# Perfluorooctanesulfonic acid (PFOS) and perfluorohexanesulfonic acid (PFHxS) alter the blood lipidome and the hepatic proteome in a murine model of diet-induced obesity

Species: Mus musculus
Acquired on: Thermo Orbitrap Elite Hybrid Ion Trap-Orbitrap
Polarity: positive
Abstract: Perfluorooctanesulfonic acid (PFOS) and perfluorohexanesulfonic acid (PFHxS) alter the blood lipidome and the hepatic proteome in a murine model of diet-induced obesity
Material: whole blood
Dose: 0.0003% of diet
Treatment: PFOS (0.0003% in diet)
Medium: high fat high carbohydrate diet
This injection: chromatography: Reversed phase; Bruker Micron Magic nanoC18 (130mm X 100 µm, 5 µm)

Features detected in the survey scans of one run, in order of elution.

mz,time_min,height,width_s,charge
355.395,43.70,1.9e3,42,-
1221.344,43.70,1.9e3,56,-
859.164,43.70,1.9e3,87,-
745.191,43.70,1.8e3,40,-
492.035,43.70,1.8e3,45,-
705.209,43.70,1.7e3,15,-
355.585,43.70,1.6e3,25,-
840.441,43.70,1.6e3,33,-
581.083,43.70,1.6e3,54,-
536.165,43.70,1.5e3,69,-
769.151,43.70,1.5e3,82,-
404.944,43.70,1.3e3,112,-
429.793,43.70,1.2e3,51,-
354.581,43.77,2.7e3,21,-
355.547,43.77,2.4e3,34,-
453.140,43.80,8.1e3,15,-
355.509,43.80,1.9e3,29,-
609.988,43.86,2.4e3,130,-
519.101,43.86,2.0e3,85,-
354.761,43.86,1.8e3,59,-
694.116,43.86,1.3e3,40,-
762.197,43.88,4.2e3,89,-
853.248,43.88,2.8e3,55,-
626.037,43.88,2.2e3,124,-
610.985,43.88,2.0e3,110,-
384.987,43.88,1.9e3,56,-
355.389,43.88,1.9e3,54,-
354.774,43.88,1.7e3,46,-
677.175,43.95,1.9e3,68,-
1301.318,43.95,1.5e3,104,-
1001.287,43.95,1.4e3,32,-
579.104,44.00,2.0e4,91,1
783.165,44.00,1.7e4,34,-
483.132,44.00,1.2e4,27,1
565.565,44.00,1.1e4,21,1
799.181,44.00,9.9e3,52,1
507.101,44.00,8.0e3,19,1
725.162,44.00,5.8e3,21,-
443.104,44.00,5.7e3,89,1
411.097,44.00,5.6e3,17,-
